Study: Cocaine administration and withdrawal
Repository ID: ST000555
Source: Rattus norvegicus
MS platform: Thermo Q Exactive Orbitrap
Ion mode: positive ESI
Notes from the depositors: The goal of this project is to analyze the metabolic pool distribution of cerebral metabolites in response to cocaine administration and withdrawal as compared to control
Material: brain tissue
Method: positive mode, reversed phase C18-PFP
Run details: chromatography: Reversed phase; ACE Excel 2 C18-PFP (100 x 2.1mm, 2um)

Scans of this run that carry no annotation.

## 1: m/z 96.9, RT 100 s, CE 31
│ ProductMz │ RelativeIntensity [%] │
│ 79.1 │ 100 │
│ 69.2 │ 90 │
│ 55.2 │ 47 │
│ 67.2 │ 11 │
│ 68.2 │ 4 │

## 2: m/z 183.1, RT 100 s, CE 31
│ ProductMz │ RelativeIntensity [%] │
│ 155.1 │ 100 │
│ 136.1 │ 24 │
│ 164.0 │ 23 │
│ 135.2 │ 21 │
│ 165.0 │ 18 │
│ 134.2 │ 11 │
│ 154.3 │ 10 │
│ 137.2 │ 8 │
│ 156.0 │ 7 │
│ 105.2 │ 7 │
│ 151.1 │ 5 │
│ 123.0 │ 5 │
│ 126.1 │ 4 │
│ 140.1 │ 4 │
│ 166.2 │ 3 │
│ 183.1 │ 3 │
│ 109.2 │ 2 │
│ 127.1 │ 2 │
│ 150.0 │ 2 │

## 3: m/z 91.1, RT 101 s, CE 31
│ ProductMz │ RelativeIntensity [%] │
│ 73.2 │ 100 │
│ 72.3 │ 47 │
│ 63.0 │ 32 │
│ 74.2 │ 16 │
│ 59.2 │ 14 │
│ 61.8 │ 11 │
│ 61.2 │ 7 │

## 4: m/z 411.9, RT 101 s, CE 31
│ ProductMz │ RelativeIntensity [%] │
│ 209.1 │ 100 │
│ 204.1 │ 64 │
│ 394.1 │ 21 │
│ 192.1 │ 20 │
│ 393.1 │ 14 │
│ 402.9 │ 11 │
│ 138.2 │ 6 │
│ 403.6 │ 5 │
│ 369.2 │ 5 │
│ 360.0 │ 5 │
│ 126.1 │ 5 │
│ 395.3 │ 5 │
│ 352.1 │ 4 │
│ 296.0 │ 4 │
│ 368.1 │ 4 │
│ 295.3 │ 4 │
│ 404.4 │ 3 │
│ 203.5 │ 3 │
│ 401.7 │ 3 │
│ 365.0 │ 3 │
│ 349.1 │ 3 │
│ 168.3 │ 3 │

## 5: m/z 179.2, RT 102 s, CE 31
│ ProductMz │ RelativeIntensity [%] │
│ 162.0 │ 100 │
│ 133.1 │ 20 │
│ 151.0 │ 17 │
│ 150.0 │ 13 │
│ 163.1 │ 11 │
│ 161.1 │ 11 │
│ 179.2 │ 10 │
│ 147.0 │ 10 │
│ 132.1 │ 5 │
│ 146.0 │ 4 │
│ 105.0 │ 4 │
│ 134.2 │ 4 │
│ 152.0 │ 4 │
│ 119.2 │ 3 │
│ 137.1 │ 3 │
│ 123.1 │ 3 │
│ 135.2 │ 2 │

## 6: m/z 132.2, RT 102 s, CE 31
│ ProductMz │ RelativeIntensity [%] │
│ 86.2 │ 100 │

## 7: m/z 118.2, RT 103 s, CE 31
│ ProductMz │ RelativeIntensity [%] │
│ 72.1 │ 100 │

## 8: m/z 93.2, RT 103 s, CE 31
│ ProductMz │ RelativeIntensity [%] │
│ 75.1 │ 100 │
│ 57.2 │ 13 │

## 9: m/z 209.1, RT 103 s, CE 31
│ ProductMz │ RelativeIntensity [%] │
│ 192.2 │ 100 │

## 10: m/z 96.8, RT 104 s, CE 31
│ ProductMz │ RelativeIntensity [%] │
│ 69.2 │ 100 │
│ 55.2 │ 99 │
│ 79.1 │ 29 │
│ 68.1 │ 12 │

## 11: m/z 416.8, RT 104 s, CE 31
│ ProductMz │ RelativeIntensity [%] │
│ 209.1 │ 100 │
│ 192.1 │ 24 │
│ 146.1 │ 2 │

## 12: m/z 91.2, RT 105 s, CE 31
│ ProductMz │ RelativeIntensity [%] │
│ 73.3 │ 100 │
│ 63.2 │ 33 │
│ 60.0 │ 33 │
